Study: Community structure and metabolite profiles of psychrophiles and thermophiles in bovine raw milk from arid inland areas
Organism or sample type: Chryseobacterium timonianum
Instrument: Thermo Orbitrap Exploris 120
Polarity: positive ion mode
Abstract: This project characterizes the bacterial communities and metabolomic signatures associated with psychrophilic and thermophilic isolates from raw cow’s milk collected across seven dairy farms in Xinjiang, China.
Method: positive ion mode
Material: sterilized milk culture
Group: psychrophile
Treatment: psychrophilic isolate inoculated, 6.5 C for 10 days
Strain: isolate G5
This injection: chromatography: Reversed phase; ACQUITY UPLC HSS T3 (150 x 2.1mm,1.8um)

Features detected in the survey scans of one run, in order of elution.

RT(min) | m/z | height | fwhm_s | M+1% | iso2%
3.99 | 314.1756 | 4.8e4 | 5 | - | -
3.99 | 608.3865 | 1.3e5 | 3 | 34 | -
3.99 | 570.8257 | 4.8e4 | 2 | - | -
4.00 | 416.2498 | 4.5e4 | 5 | - | -
4.01 | 428.2288 | 6.7e4 | 3 | 24 | -
4.01 | 295.1966 | 5.1e4 | 3 | 49 | -
4.01 | 281.1964 | 1.1e5 | 5 | - | -
4.02 | 303.1785 | 6.9e4 | 6 | - | -
4.02 | 592.3189 | 3.7e4 | 2 | - | -
4.02 | 308.8773 | 7.9e4 | 4 | 56 | -
4.02 | 359.4837 | 3.8e4 | 18 | - | -
4.03 | 298.0904 | 2.2e5 | 3 | 13 | -
4.03 | 652.4126 | 7.3e4 | 2 | 32 | -
4.03 | 462.8124 | 4.3e4 | 4 | - | -
4.04 | 258.0977 | 1.0e5 | 3 | - | -
4.04 | 185.1151 | 9.0e4 | 4 | - | -
4.04 | 219.1020 | 1.2e5 | 2 | 15 | -
4.04 | 379.2284 | 9.1e4 | 3 | 40 | -
4.05 | 752.5068 | 4.2e4 | 4 | 43 | -
4.06 | 237.1702 | 2.2e5 | 4 | 13 | -
4.06 | 376.7573 | 1.7e5 | 3 | 43 | -
4.06 | 259.1521 | 1.2e5 | 5 | - | -
4.06 | 460.2763 | 5.1e4 | 3 | - | -
4.06 | 254.1967 | 4.3e4 | 4 | - | -
4.06 | 460.2552 | 1.5e5 | 2 | 24 | -
4.06 | 357.2365 | 5.4e4 | 2 | - | -
4.06 | 316.0169 | 5.0e4 | 3 | - | -
4.06 | 696.4387 | 3.5e4 | 2 | - | -
4.07 | 323.7237 | 1.8e5 | 21 | - | -
4.07 | 348.7234 | 3.7e4 | 2 | - | -
4.07 | 351.9809 | 8.3e4 | 14 | - | -
4.08 | 268.3868 | 4.0e4 | 9 | - | -
4.08 | 430.9614 | 1.2e5 | 16 | 78 | -
4.08 | 106.0652 | 8.9e4 | 2 | - | -
4.08 | 199.1264 | 8.2e4 | 2 | - | -
4.08 | 281.7861 | 6.3e4 | 14 | - | -
4.08 | 646.4401 | 4.6e4 | 15 | 53 | -
4.08 | 468.9721 | 3.8e4 | 5 | - | -
4.09 | 334.7304 | 2.9e5 | 18 | - | -
4.09 | 112.0181 | 2.4e5 | 19 | - | -
4.09 | 324.6215 | 1.0e5 | 18 | - | -
4.09 | 259.3811 | 9.2e4 | 3 | - | -
4.09 | 485.2908 | 9.1e4 | 3 | 31 | -
4.09 | 217.0701 | 8.9e4 | 17 | - | -
4.09 | 173.1175 | 8.0e4 | 5 | - | -
4.09 | 483.6477 | 7.5e4 | 17 | 91 | -
4.09 | 354.7442 | 6.4e4 | 2 | 62 | -
4.09 | 370.7383 | 4.4e4 | 3 | - | -
4.09 | 460.6468 | 4.1e4 | 6 | - | -
4.09 | 290.9928 | 6.3e4 | 11 | - | -
4.10 | 267.7850 | 3.3e5 | 16 | - | -
4.10 | 323.4729 | 2.5e5 | 20 | 41 | -
4.10 | 259.1805 | 1.4e5 | 13 | - | -
4.10 | 109.1014 | 1.0e5 | 4 | - | -
4.10 | 375.7676 | 5.2e4 | 4 | - | -
4.10 | 270.5186 | 4.7e4 | 5 | - | -
4.10 | 379.2500 | 8.5e4 | 3 | - | -
4.10 | 276.7909 | 4.9e4 | 12 | - | -
4.10 | 391.4954 | 4.4e4 | 3 | - | -
4.11 | 267.9858 | 2.1e5 | 22 | - | -
4.11 | 155.1070 | 1.4e5 | 4 | 16 | -
4.11 | 352.2320 | 6.9e4 | 10 | - | -
4.11 | 603.3419 | 6.4e4 | 3 | - | -
4.11 | 284.1863 | 6.1e4 | 3 | - | -
4.11 | 359.7346 | 4.9e4 | 4 | - | -
4.11 | 196.0915 | 3.7e4 | 10 | - | -
4.11 | 153.0774 | 1.0e5 | 17 | - | -
4.11 | 173.0786 | 7.5e4 | 36 | - | -
4.11 | 251.1760 | 6.1e4 | 6 | - | -
4.11 | 137.0599 | 4.9e4 | 4 | - | -
4.11 | 217.1915 | 4.2e4 | 4 | - | -
4.12 | 567.3648 | 8.2e4 | 4 | 38 | -
4.12 | 279.2355 | 3.7e4 | 1 | - | -
4.12 | 668.9547 | 1.0e5 | 16 | - | -
4.12 | 290.7921 | 1.0e5 | 22 | - | -
4.12 | 460.3121 | 5.9e4 | 15 | - | -
4.13 | 195.0881 | 3.0e5 | 22 | - | -
4.13 | 258.9797 | 1.6e5 | 20 | - | -
4.13 | 401.2629 | 7.8e4 | 2 | 43 | -
4.13 | 324.8222 | 5.7e4 | 13 | - | -
4.14 | 281.9868 | 4.3e4 | 9 | - | -
4.14 | 469.3065 | 4.1e4 | 4 | - | -
4.15 | 345.7369 | 6.1e4 | 10 | - | -
4.15 | 352.1763 | 3.5e4 | 2 | - | -
4.15 | 429.2365 | 1.5e5 | 2 | 55 | -
4.15 | 469.3280 | 1.0e5 | 2 | 35 | -
4.15 | 345.4860 | 6.0e4 | 16 | - | -
4.15 | 690.4661 | 3.7e4 | 21 | - | -
4.16 | 423.2761 | 8.5e4 | 2 | 51 | -
4.16 | 281.1965 | 5.3e4 | 4 | - | -
4.16 | 725.4689 | 8.2e4 | 16 | - | -
4.16 | 276.5902 | 5.8e4 | 17 | - | -
4.17 | 445.6369 | 2.2e5 | 20 | - | -
4.17 | 334.9812 | 1.3e5 | 18 | - | -
4.17 | 298.2231 | 5.5e4 | 4 | - | -
4.17 | 650.3972 | 4.3e4 | 3 | 60 | -
4.17 | 212.1437 | 3.9e4 | 2 | - | -
4.17 | 324.4208 | 1.1e5 | 12 | - | -
4.17 | 299.3966 | 3.7e4 | 13 | - | -
4.18 | 484.3165 | 3.5e4 | 14 | - | -
4.18 | 667.9514 | 2.8e5 | 17 | 75 | -
4.18 | 321.2229 | 1.1e5 | 3 | 42 | -
4.18 | 445.2891 | 7.3e4 | 2 | 58 | -
4.18 | 672.4100 | 4.1e4 | 3 | 86 | -
4.19 | 363.2385 | 1.4e5 | 15 | - | -
4.19 | 270.5186 | 3.9e4 | 3 | - | -
4.19 | 694.4231 | 3.6e4 | 4 | 91 | -
4.19 | 430.2651 | 3.6e4 | 2 | - | -
4.19 | 724.9671 | 8.8e4 | 17 | - | -
4.19 | 335.2319 | 5.7e4 | 4 | - | -
4.19 | 394.2677 | 4.3e4 | 4 | 55 | -
4.20 | 467.3022 | 8.4e4 | 2 | 52 | -
4.20 | 689.9641 | 4.6e4 | 17 | - | -
4.20 | 458.7887 | 3.6e4 | 2 | - | -
4.20 | 445.9714 | 1.8e5 | 18 | 49 | -
4.20 | 540.0298 | 6.2e4 | 14 | 22 | -
4.20 | 405.2742 | 4.9e4 | 7 | - | -
4.21 | 241.2042 | 7.1e4 | 2 | 40 | -
4.21 | 405.5252 | 4.2e4 | 11 | - | -
4.22 | 268.1862 | 1.0e5 | 19 | - | -
4.22 | 228.2327 | 9.4e4 | 2 | - | -
4.23 | 489.3155 | 8.3e4 | 3 | 38 | -
4.23 | 315.6155 | 7.7e4 | 15 | - | -
4.23 | 220.1085 | 5.4e4 | 2 | - | -
4.23 | 276.9917 | 4.2e4 | 4 | - | -
4.23 | 480.8021 | 3.7e4 | 2 | - | -
4.23 | 273.1679 | 3.8e5 | 5 | - | -
4.23 | 200.5214 | 3.2e5 | 3 | 33 | -
4.23 | 251.1859 | 2.3e5 | 5 | 11 | -
4.23 | 362.9876 | 1.6e5 | 17 | 47 | -
4.23 | 467.2802 | 7.0e4 | 2 | - | -
4.23 | 125.0963 | 5.3e4 | 4 | - | -
4.23 | 270.6858 | 4.6e4 | 3 | - | -
4.23 | 725.9703 | 4.5e4 | 15 | - | -
4.23 | 446.6400 | 4.2e4 | 15 | - | -
4.23 | 355.1884 | 3.6e4 | 3 | - | -
4.24 | 244.2156 | 1.2e5 | 3 | 31 | -
4.24 | 540.3642 | 5.3e4 | 20 | 68 | -
4.24 | 469.3279 | 2.3e5 | 2 | 27 | -
4.24 | 290.5914 | 1.1e5 | 20 | - | -
4.24 | 511.3285 | 8.7e4 | 3 | 45 | -
4.25 | 645.9385 | 5.9e4 | 20 | - | -
4.25 | 469.2948 | 5.7e4 | 2 | 34 | -
4.25 | 271.1523 | 5.1e4 | 10 | - | -
4.25 | 274.1715 | 4.8e4 | 5 | - | -
4.25 | 394.5186 | 3.6e4 | 18 | - | -
4.25 | 315.8162 | 7.4e4 | 14 | - | -
4.25 | 262.2382 | 5.6e4 | 2 | - | -
4.26 | 102.0340 | 2.8e5 | 23 | - | -
4.26 | 533.3415 | 7.6e4 | 2 | 61 | -
4.26 | 140.0683 | 6.4e4 | 13 | - | -
4.26 | 352.4829 | 4.6e4 | 12 | - | -
4.26 | 179.0641 | 3.4e4 | 3 | - | -
4.26 | 208.1561 | 4.0e4 | 5 | - | -
4.28 | 555.3544 | 7.0e4 | 3 | 49 | -
4.28 | 485.3596 | 5.7e4 | 3 | - | -
4.28 | 280.1913 | 4.7e4 | 3 | - | -
4.28 | 295.2120 | 4.1e4 | 4 | - | -
4.28 | 167.0705 | 3.6e4 | 3 | - | -
4.29 | 262.1807 | 1.0e5 | 3 | - | -
4.29 | 577.3682 | 5.4e4 | 3 | 58 | -
4.29 | 313.1778 | 5.0e4 | 4 | - | -
4.29 | 425.3021 | 4.1e4 | 2 | - | -
4.29 | 229.1415 | 3.7e4 | 5 | - | -
4.30 | 179.0931 | 3.7e4 | 4 | - | -
4.30 | 140.0821 | 5.6e4 | 2 | - | -
4.30 | 113.0711 | 4.4e4 | 4 | - | -
4.30 | 131.0818 | 4.0e4 | 6 | - | -
4.31 | 599.3812 | 6.2e4 | 2 | 64 | -
4.31 | 621.3944 | 5.5e4 | 2 | 54 | -
4.32 | 174.1856 | 2.2e5 | 2 | 11 | -
4.32 | 127.1119 | 4.2e4 | 3 | - | -
4.32 | 285.0666 | 3.8e4 | 2 | - | -
4.32 | 109.1014 | 3.7e5 | 3 | 11 | -
4.33 | 643.4068 | 4.4e4 | 2 | - | -
4.34 | 249.1702 | 3.7e4 | 6 | - | -
4.35 | 228.2326 | 1.2e5 | 3 | 20 | -
4.35 | 334.0353 | 1.0e5 | 2 | 15 | -
4.35 | 234.1342 | 7.6e4 | 3 | - | -
4.35 | 255.0634 | 4.8e4 | 3 | - | -
4.35 | 155.0706 | 3.5e4 | 3 | - | -
4.35 | 262.2382 | 3.2e5 | 2 | 18 | -
4.35 | 173.0814 | 2.5e5 | 3 | 9 | -
4.35 | 317.0324 | 9.1e4 | 3 | - | -
4.35 | 362.0303 | 5.0e4 | 2 | - | -
4.36 | 157.5495 | 3.8e4 | 3 | - | -
4.36 | 528.2058 | 4.3e4 | 2 | - | -
4.37 | 182.0451 | 2.8e5 | 2 | 7 | -
4.37 | 168.0294 | 5.3e4 | 2 | - | -
4.37 | 478.9756 | 3.8e4 | 3 | 55 | -
4.37 | 234.2069 | 5.6e4 | 2 | - | -
4.38 | 902.0468 | 4.4e4 | 18 | - | -
4.39 | 220.1085 | 3.4e5 | 2 | 12 | -
4.39 | 306.2645 | 7.0e4 | 2 | - | -
4.39 | 216.1963 | 6.8e4 | 2 | - | -
4.39 | 302.0206 | 5.3e4 | 3 | - | -
4.39 | 284.0587 | 4.0e4 | 4 | - | -
4.39 | 508.3264 | 3.9e4 | 2 | 57 | -
4.40 | 302.2121 | 1.3e5 | 2 | 20 | -
4.40 | 251.1858 | 1.1e5 | 4 | 16 | -
